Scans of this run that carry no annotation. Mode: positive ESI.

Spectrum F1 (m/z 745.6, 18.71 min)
737.9:142
737.4:163
729.4:80
728.9:156
720.4:100
675.5:75
661.5:85
582.4:65
581.9:78
555.8:110
555.3:296
554.8:1000
548.3:166
547.8:165
546.3:150
545.8:70
398.2:77
384.3:97

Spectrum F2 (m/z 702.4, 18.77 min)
693.0:670
690.5:451
690.2:776
687.5:1000
685.4:769
684.6:601
682.4:534
677.8:518
670.3:438
668.4:424
665.2:516
659.6:516
653.8:882
633.8:658
629.8:520
623.8:745
589.1:422
415.6:474

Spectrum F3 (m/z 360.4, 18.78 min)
350.6:145
344.3:393
343.2:338
342.6:77
342.3:1000
341.4:88
341.2:668
329.3:95
326.2:163
325.3:75
324.2:327
323.3:95
321.8:97
314.2:96
313.3:75
283.1:120
282.5:147
250.2:80

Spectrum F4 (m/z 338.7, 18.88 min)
322.7:35
322.3:154
321.6:111
321.3:1000
320.4:70
304.4:182
303.6:122
303.4:870
268.3:39
247.3:44
240.4:37
233.4:56
205.3:44
198.4:36
191.5:40
177.4:49
163.4:42
149.5:41

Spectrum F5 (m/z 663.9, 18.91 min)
654.0:278
653.6:465
652.8:194
646.3:376
645.3:487
644.4:414
628.4:243
627.3:232
626.3:312
608.4:296
607.4:725
552.4:290
551.3:1000
495.3:373
459.3:171
402.3:175
384.4:319
337.3:260

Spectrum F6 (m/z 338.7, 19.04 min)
322.6:50
322.3:187
321.6:107
321.4:1000
304.3:247
303.6:106
303.4:901
282.3:60
268.4:47
254.5:64
247.3:69
219.4:57
205.4:77
191.4:49
177.4:44
163.4:47
135.4:52
121.6:39

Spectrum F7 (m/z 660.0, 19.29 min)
651.6:347
651.2:722
650.6:344
650.2:476
649.6:374
644.4:929
643.4:914
642.5:453
641.4:550
640.3:1000
639.1:479
626.3:578
622.5:440
618.2:824
611.0:345
574.6:368
521.5:395
516.1:423

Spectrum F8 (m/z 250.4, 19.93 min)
243.5:365
237.1:385
235.0:338
234.1:291
233.4:434
232.1:295
231.5:437
231.1:708
227.1:498
222.6:208
209.2:684
205.2:1000
204.3:271
199.6:446
193.4:336
175.5:252
140.9:552
139.3:205

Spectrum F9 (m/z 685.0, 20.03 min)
673.1:117
670.3:124
667.4:284
666.3:179
663.5:136
641.3:117
621.2:110
554.3:247
508.4:168
455.3:112
442.3:120
441.3:1000
423.3:239
396.2:178
395.3:371
328.2:153
296.3:122
227.3:154

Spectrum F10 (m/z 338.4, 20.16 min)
322.6:52
322.3:174
321.6:167
321.4:1000
319.3:65
306.3:51
304.4:182
303.6:102
303.4:683
293.2:58
282.2:57
266.4:50
265.3:58
240.3:60
233.3:63
191.3:52
123.1:52
121.4:57

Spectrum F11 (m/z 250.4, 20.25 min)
248.8:247
234.4:254
233.4:483
232.9:710
231.1:648
229.1:257
228.0:177
227.0:748
223.2:493
210.0:384
209.1:1000
193.3:191
191.2:483
175.4:453
173.5:204
169.5:189
167.5:180
113.6:342

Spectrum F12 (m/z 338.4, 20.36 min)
324.6:63
322.4:242
321.6:105
321.4:1000
320.3:85
304.3:152
303.6:80
303.4:919
282.3:57
265.3:73
262.2:55
240.3:73
226.4:64
205.4:71
177.5:54
163.4:55
135.5:79
123.6:52

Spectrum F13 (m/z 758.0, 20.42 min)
750.1:130
749.5:352
749.0:266
748.5:309
747.4:214
747.0:245
740.5:188
740.0:258
737.4:194
733.8:117
727.3:117
607.4:158
565.8:212
534.4:203
521.4:396
520.4:1000
507.2:112
506.3:205

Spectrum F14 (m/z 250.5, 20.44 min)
250.3:470
243.8:284
242.3:311
240.6:245
234.2:364
233.2:651
232.2:186
231.1:252
227.9:216
227.1:357
215.3:492
209.1:1000
207.5:284
191.3:492
182.3:234
174.9:289
139.8:196
130.6:188

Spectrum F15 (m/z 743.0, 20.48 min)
735.5:190
735.0:277
734.5:219
733.5:284
732.9:408
732.5:824
725.9:186
724.6:307
721.5:201
683.3:189
542.2:237
521.4:247
520.4:1000
507.3:324
506.3:601
504.2:304
503.1:218
490.4:254

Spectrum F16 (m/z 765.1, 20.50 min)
756.4:417
755.9:429
755.4:331
754.5:233
753.9:227
750.5:153
748.1:145
747.4:140
744.4:169
744.0:403
743.4:237
734.4:202
607.3:140
535.4:268
534.7:174
534.4:1000
521.3:183
520.3:633

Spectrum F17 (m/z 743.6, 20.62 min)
734.9:208
734.6:214
733.4:209
733.0:311
732.4:547
725.5:443
724.7:163
723.4:191
593.2:197
543.3:239
521.4:452
520.6:233
520.3:1000
507.3:212
506.2:683
504.5:190
504.2:201
356.3:162

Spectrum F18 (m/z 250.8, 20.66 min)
250.6:307
249.0:235
243.3:290
233.2:1000
231.8:399
231.2:569
229.4:589
228.9:587
227.1:790
226.7:432
220.8:201
210.0:235
209.2:347
197.6:281
191.4:307
189.3:230
183.0:270
121.4:305

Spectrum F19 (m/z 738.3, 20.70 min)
731.0:284
730.5:460
729.5:138
722.4:139
722.0:240
721.5:300
712.9:221
712.4:176
662.4:170
661.5:233
581.8:146
555.3:687
554.8:1000
548.3:509
547.8:756
540.8:359
389.3:197
384.3:181

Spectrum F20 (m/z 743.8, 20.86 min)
735.5:374
734.9:551
734.5:630
734.0:315
733.0:441
732.5:684
725.9:678
723.9:309
722.3:338
686.4:293
593.3:279
579.4:299
551.8:275
548.8:431
521.3:387
520.4:1000
507.3:431
506.3:794

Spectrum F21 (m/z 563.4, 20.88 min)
563.4:981
561.4:501
554.8:470
553.9:871
553.2:589
552.8:1000
546.6:971
545.8:859
543.6:478
542.1:839
539.3:501
523.6:686
511.6:546
505.3:988
487.2:845
445.2:733
325.1:545
304.1:914

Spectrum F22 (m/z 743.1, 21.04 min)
735.4:458
734.9:562
734.4:487
733.9:483
732.9:612
732.4:966
724.6:327
723.9:277
723.4:478
721.4:295
711.4:317
663.5:338
593.3:371
521.4:903
520.4:844
506.3:1000
504.3:288
384.4:310

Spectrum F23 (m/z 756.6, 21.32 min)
748.4:213
746.9:308
746.4:380
746.0:575
745.5:780
740.5:218
736.9:174
736.5:232
607.4:368
590.0:223
556.3:303
555.8:1000
555.4:399
554.8:226
534.5:438
521.4:427
520.3:991
506.3:372

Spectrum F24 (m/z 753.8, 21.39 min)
746.0:104
745.4:81
744.9:361
744.5:319
736.5:64
676.5:75
675.5:145
607.3:129
589.4:158
588.9:174
555.8:208
555.3:562
554.8:1000
546.3:141
545.8:87
520.3:114
398.3:204
380.3:79

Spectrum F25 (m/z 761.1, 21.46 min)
752.9:448
752.4:726
751.5:317
749.9:395
748.2:227
743.4:269
737.4:481
736.9:235
730.8:224
728.4:320
714.4:208
607.3:252
562.3:320
561.8:228
534.3:271
521.3:241
520.4:1000
506.4:226

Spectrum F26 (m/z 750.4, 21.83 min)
742.0:291
741.4:330
739.9:143
739.4:342
733.0:122
720.4:143
607.3:125
593.2:110
584.2:111
557.3:104
556.8:146
549.8:128
534.4:574
521.4:264
520.3:1000
507.4:178
506.3:637
504.4:170

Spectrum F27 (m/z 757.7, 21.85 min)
749.6:133
748.9:261
748.4:346
747.5:154
746.9:217
740.0:206
727.9:127
566.8:137
565.8:213
558.8:172
557.9:245
557.2:215
535.5:197
534.4:499
521.4:332
520.4:1000
507.3:134
506.3:214

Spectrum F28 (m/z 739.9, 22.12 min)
731.5:446
731.0:775
730.5:659
722.0:172
721.5:389
675.5:347
662.4:192
589.5:180
581.9:183
574.9:227
555.3:745
554.8:738
548.8:267
548.3:528
547.8:1000
541.3:212
540.8:336
384.4:249

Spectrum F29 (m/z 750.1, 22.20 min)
742.5:264
741.9:339
741.5:522
741.0:243
740.0:222
739.5:488
607.3:214
557.8:183
556.3:247
555.3:212
550.3:254
549.3:301
543.2:235
534.4:546
521.3:291
520.4:1000
507.3:279
506.3:686

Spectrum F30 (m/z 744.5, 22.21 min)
734.5:186
733.9:185
728.5:251
675.5:161
661.5:372
607.4:122
589.4:121
581.9:211
573.3:214
555.3:376
554.8:1000
551.8:174
547.8:298
545.9:177
520.3:426
506.2:183
496.3:150
356.3:143

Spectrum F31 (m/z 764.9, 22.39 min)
757.0:193
756.4:199
756.0:249
754.0:181
753.5:238
748.4:131
744.5:167
607.3:112
566.3:184
565.8:139
557.8:110
557.3:181
535.5:365
534.7:160
534.4:1000
521.3:178
520.3:605
398.4:116

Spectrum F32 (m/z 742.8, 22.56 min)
734.4:417
733.9:322
732.5:261
732.0:949
729.9:314
726.0:225
723.0:326
675.8:251
675.3:245
662.6:307
559.3:201
549.3:766
548.9:260
521.3:394
520.3:1000
506.4:588
490.3:324
384.3:269

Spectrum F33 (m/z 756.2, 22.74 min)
746.0:206
745.5:364
745.0:523
736.5:139
736.0:155
676.5:170
675.5:276
607.4:139
589.4:248
556.3:116
555.8:519
555.3:1000
554.9:409
546.3:127
534.4:177
521.4:116
520.4:365
398.4:264

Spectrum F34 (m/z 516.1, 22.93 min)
509.5:401
508.7:153
507.8:307
507.1:376
506.6:861
506.2:1000
504.9:199
503.3:282
501.7:259
501.4:567
501.0:994
495.3:367
491.6:243
491.1:190
486.2:214
485.7:186
440.2:151
398.3:144

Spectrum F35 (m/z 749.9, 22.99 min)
741.9:636
739.5:460
739.0:399
733.4:264
733.1:257
730.0:260
566.3:241
556.3:686
555.9:732
555.3:253
550.3:350
549.4:330
535.4:282
534.4:679
521.3:330
520.4:1000
506.4:784
504.3:566

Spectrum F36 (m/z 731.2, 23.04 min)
723.9:436
723.5:702
722.4:347
714.9:246
714.5:354
662.5:236
661.4:422
581.8:220
574.9:172
555.3:295
554.8:816
548.3:396
547.8:841
546.8:179
541.3:675
540.8:1000
532.3:217
384.3:258

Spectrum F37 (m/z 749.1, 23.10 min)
739.0:274
738.5:608
738.0:1000
729.4:282
720.5:190
662.5:262
661.5:211
582.4:390
555.8:545
555.3:898
554.9:710
548.8:274
548.3:593
547.8:616
534.4:181
520.3:323
398.4:192
384.3:170

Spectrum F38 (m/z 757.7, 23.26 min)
749.9:149
749.4:189
748.9:222
748.5:218
747.9:107
744.0:108
739.9:212
737.4:118
735.4:97
727.5:118
565.8:181
557.3:209
543.3:110
535.4:99
534.4:386
521.3:260
520.4:1000
398.4:100

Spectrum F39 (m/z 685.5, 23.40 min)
676.9:543
670.3:516
668.3:638
667.3:993
650.5:606
641.5:364
639.5:359
638.5:540
593.3:378
547.8:445
531.3:897
513.2:437
456.1:727
441.3:1000
439.2:505
407.2:424
349.0:398
331.0:384

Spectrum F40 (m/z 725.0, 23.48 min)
717.5:180
716.9:459
716.4:442
715.9:279
715.4:735
645.5:286
631.5:195
554.8:342
548.8:226
548.3:438
547.8:564
541.3:662
540.8:1000
534.3:391
532.8:232
482.5:328
468.4:173
368.4:182

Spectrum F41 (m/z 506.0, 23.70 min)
497.7:142
497.5:242
497.1:318
496.7:1000
495.3:117
494.9:215
494.3:107
494.1:108
491.9:301
491.5:521
490.9:418
490.0:103
486.8:188
481.5:124
476.5:122
410.5:132

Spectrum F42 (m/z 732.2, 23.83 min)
724.6:213
724.0:903
723.5:953
722.9:488
722.5:571
715.0:245
706.5:253
661.5:494
555.4:372
554.8:1000
548.8:327
548.3:408
547.8:778
546.3:231
541.3:737
540.8:930
533.8:428
384.3:219

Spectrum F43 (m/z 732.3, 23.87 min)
724.5:344
723.9:369
723.5:625
722.9:797
722.5:212
661.5:397
582.4:183
573.8:213
555.3:770
554.8:949
548.9:412
548.3:272
547.8:476
541.8:215
541.3:542
540.8:1000
498.4:193
384.4:176

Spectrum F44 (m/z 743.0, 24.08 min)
734.9:232
734.5:462
734.0:225
733.4:301
732.5:473
723.5:292
686.1:275
552.3:388
550.3:224
548.8:297
543.2:440
534.3:216
520.3:1000
518.3:438
506.4:451
505.4:220
504.4:541
490.3:590

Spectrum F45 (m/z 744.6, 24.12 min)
737.5:81
732.5:71
729.0:130
728.5:95
719.8:96
675.5:185
661.5:264
589.3:98
581.9:313
555.8:81
555.3:253
554.8:1000
548.3:93
547.8:338
546.3:158
520.4:94
398.3:100
384.4:105

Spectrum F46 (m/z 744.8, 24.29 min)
737.4:154
728.9:201
728.5:260
675.6:175
662.4:102
661.5:139
631.5:87
588.9:113
581.9:202
555.3:508
554.8:1000
548.3:213
547.8:444
546.3:140
545.8:119
490.3:90
389.2:107
384.4:125

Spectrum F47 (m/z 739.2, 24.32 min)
731.0:905
730.5:930
730.0:242
729.6:259
721.9:284
721.4:298
675.5:511
661.4:348
617.2:242
555.3:469
554.8:804
548.3:696
547.8:1000
546.2:330
541.3:469
540.8:473
398.3:263
384.4:271

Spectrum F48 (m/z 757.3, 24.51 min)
749.4:284
749.0:445
748.4:237
746.6:130
740.5:233
739.9:253
735.9:178
730.4:150
727.4:128
565.8:325
558.7:137
557.3:121
556.2:161
555.8:144
535.5:236
534.4:616
521.4:307
520.4:1000

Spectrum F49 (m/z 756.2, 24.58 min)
746.0:102
745.4:243
745.0:520
736.5:169
735.9:105
676.5:163
675.5:111
589.9:91
589.4:188
556.3:77
555.8:344
555.3:1000
554.9:332
534.5:138
520.4:126
512.4:75
399.3:84
398.4:230

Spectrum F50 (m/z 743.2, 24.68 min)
734.9:219
734.6:346
734.0:710
733.4:335
732.9:553
732.5:419
732.0:571
726.1:225
722.9:262
685.9:242
550.3:353
549.7:249
542.8:279
542.3:616
520.3:451
506.3:318
504.4:1000
490.4:661

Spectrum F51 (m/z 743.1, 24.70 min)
735.4:243
735.0:425
734.0:559
733.5:640
732.5:648
709.4:249
676.5:209
558.7:339
551.8:250
550.3:207
549.9:290
549.4:259
541.2:275
520.4:365
518.4:440
504.4:982
491.4:217
490.4:1000

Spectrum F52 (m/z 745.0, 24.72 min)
737.5:349
729.0:179
728.5:174
675.5:271
661.5:230
582.4:245
582.0:211
555.8:192
555.3:572
554.9:1000
548.3:410
547.8:748
546.3:154
545.9:119
539.3:156
398.4:177
384.4:130
382.4:124

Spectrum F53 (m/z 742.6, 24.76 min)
733.9:549
733.4:695
732.5:552
731.9:1000
725.4:247
724.0:314
722.5:252
676.6:538
559.3:319
548.8:570
542.3:432
541.7:491
541.3:339
520.5:400
518.5:311
506.3:242
504.4:788
490.4:530

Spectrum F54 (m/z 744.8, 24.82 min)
737.9:113
737.5:329
729.0:253
728.5:230
676.5:134
675.5:183
661.5:159
588.9:224
581.9:114
555.3:265
554.8:1000
548.3:394
547.8:585
546.3:145
538.8:132
504.3:116
398.3:142
389.2:130

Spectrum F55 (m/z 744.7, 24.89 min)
737.5:241
734.4:108
729.0:145
728.4:198
675.5:252
661.5:208
588.8:146
582.4:125
581.9:211
555.3:557
554.8:1000
548.3:132
547.8:733
546.3:142
545.8:111
539.3:109
490.3:120
398.3:154

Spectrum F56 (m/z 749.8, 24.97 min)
742.4:486
742.0:612
741.0:274
740.0:376
739.4:463
739.0:755
730.0:356
581.9:336
558.8:265
556.3:914
555.8:1000
549.3:785
548.8:404
548.3:308
534.5:584
520.5:827
505.3:370
504.4:985

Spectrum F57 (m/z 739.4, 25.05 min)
731.0:173
730.4:424
729.9:271
721.9:135
675.5:136
661.4:100
645.5:154
573.9:133
555.8:122
555.3:624
554.8:1000
548.8:117
548.3:191
547.8:357
546.3:106
541.3:143
540.8:226
482.4:104

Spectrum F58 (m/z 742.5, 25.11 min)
734.4:326
733.9:302
732.4:248
731.9:1000
724.9:200
722.5:319
677.5:292
558.8:166
557.3:207
551.7:306
549.3:186
548.3:167
542.3:162
541.8:178
541.3:266
518.4:254
504.3:406
490.3:357

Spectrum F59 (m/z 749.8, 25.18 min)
741.4:493
740.5:222
739.5:412
739.0:418
732.5:153
676.4:141
590.8:148
557.3:365
556.3:384
555.8:157
550.7:139
548.8:429
543.3:134
534.4:515
520.4:270
518.3:158
505.4:249
504.4:1000

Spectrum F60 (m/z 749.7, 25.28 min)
741.9:176
741.4:257
741.0:298
740.6:194
739.4:210
739.0:504
733.0:218
583.3:193
582.3:183
556.3:295
555.8:359
555.3:177
549.3:446
548.8:462
534.4:352
520.4:246
505.4:493
504.4:1000

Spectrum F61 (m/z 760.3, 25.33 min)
752.0:480
751.5:1000
750.0:474
749.4:323
749.0:305
744.0:299
742.9:301
727.9:304
727.5:321
690.0:272
561.8:341
557.7:272
555.4:423
554.8:605
535.4:604
534.5:771
521.4:292
520.4:351

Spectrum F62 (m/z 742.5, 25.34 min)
734.5:467
733.9:620
733.4:454
732.6:260
731.9:513
731.5:1000
724.9:286
722.9:325
722.5:281
661.3:246
543.3:257
541.8:629
541.3:434
536.8:424
518.4:478
504.3:875
490.4:476
476.8:282

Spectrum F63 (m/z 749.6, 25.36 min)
741.5:417
740.5:394
739.4:246
739.0:529
738.5:1000
729.5:259
676.5:309
582.9:294
555.8:865
555.3:518
550.3:269
548.9:823
548.4:507
534.4:342
520.3:410
518.4:287
505.4:399
504.4:951

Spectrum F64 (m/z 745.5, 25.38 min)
738.0:201
737.5:365
737.1:100
736.5:141
729.4:138
728.9:154
661.5:94
581.4:85
580.9:154
555.8:187
555.3:453
554.8:1000
548.8:133
548.3:208
547.8:269
545.8:82
539.3:118
398.3:82

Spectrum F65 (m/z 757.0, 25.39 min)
749.4:355
749.0:645
748.5:558
746.5:394
746.0:688
740.5:238
737.0:448
589.8:277
566.3:428
565.8:419
557.3:449
556.3:1000
555.8:490
555.3:468
534.4:884
520.3:476
519.3:402
518.4:717

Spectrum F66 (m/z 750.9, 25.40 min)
742.4:86
742.0:110
741.4:139
741.0:246
739.5:72
735.9:99
732.9:104
729.0:68
691.9:79
566.3:104
565.8:106
557.3:269
534.4:199
521.4:80
520.5:130
518.4:169
505.4:204
504.4:1000

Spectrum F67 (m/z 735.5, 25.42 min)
728.1:115
726.9:122
726.5:242
725.0:271
724.4:164
671.4:120
663.3:312
556.2:174
552.3:144
551.7:280
549.2:296
541.7:266
526.8:144
520.4:123
505.3:365
504.4:1000
456.5:122
335.0:110

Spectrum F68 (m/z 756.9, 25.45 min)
749.5:172
749.0:465
748.5:303
747.4:211
746.5:449
746.0:786
740.9:210
739.9:370
726.9:182
590.4:251
589.9:259
566.3:216
556.3:1000
555.7:329
534.4:968
520.4:519
518.4:657
398.3:177

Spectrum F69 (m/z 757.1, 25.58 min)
749.4:281
748.9:477
748.5:617
748.0:323
747.0:268
746.5:726
745.9:559
557.3:558
556.3:733
555.8:887
555.2:484
550.2:250
547.3:278
535.4:370
534.4:897
521.4:359
520.3:895
518.4:1000

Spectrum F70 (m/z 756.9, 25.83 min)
749.0:192
748.5:414
748.0:480
746.4:210
746.0:1000
737.0:342
735.4:206
726.4:184
557.3:375
556.8:234
556.3:564
555.8:504
535.4:306
534.4:618
520.3:453
519.4:219
518.4:660
398.4:221

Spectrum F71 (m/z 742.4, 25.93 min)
734.5:320
734.0:434
733.6:139
731.9:328
729.5:173
725.4:185
724.9:259
720.9:139
570.8:162
550.2:195
549.2:196
548.3:146
541.8:204
519.4:234
518.4:690
505.4:400
504.4:1000
490.4:238

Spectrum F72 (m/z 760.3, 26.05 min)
752.4:334
752.0:691
751.5:1000
749.9:442
743.0:215
742.4:268
736.5:275
729.5:202
689.6:211
567.8:172
562.3:175
555.8:238
555.3:559
554.8:885
537.1:181
535.4:226
526.4:184
412.4:208

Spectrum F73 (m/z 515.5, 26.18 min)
508.3:219
507.8:181
507.3:187
506.7:325
506.5:849
506.1:1000
504.2:165
503.9:164
501.2:408
500.9:695
500.3:827
498.6:198
495.3:154
491.0:209
468.6:182
461.3:150
446.7:153
446.2:154

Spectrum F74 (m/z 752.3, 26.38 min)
745.0:166
744.5:146
741.5:138
740.0:77
736.4:84
736.0:113
735.5:130
686.0:108
675.5:192
588.9:229
566.3:81
555.8:159
555.3:566
554.8:1000
545.8:84
504.4:88
398.4:153
370.4:106

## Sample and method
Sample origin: Actinobacteria
Instrument: amaZon ETD
Preparation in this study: 1 L cultures in IPS-2 medium extracted with EtOAc or BuOH; 100 ug analysed by LC-MS/MS on amaZon ETD ion trap.
Strain: CNX657
Medium: IPS-2
Extract: butanol
Method: amaZon ETD ion trap
Project: actinomycete CNQ796, CNQ027, CNP993, CNP994, CNT335, CNX449, CNX657 extracts
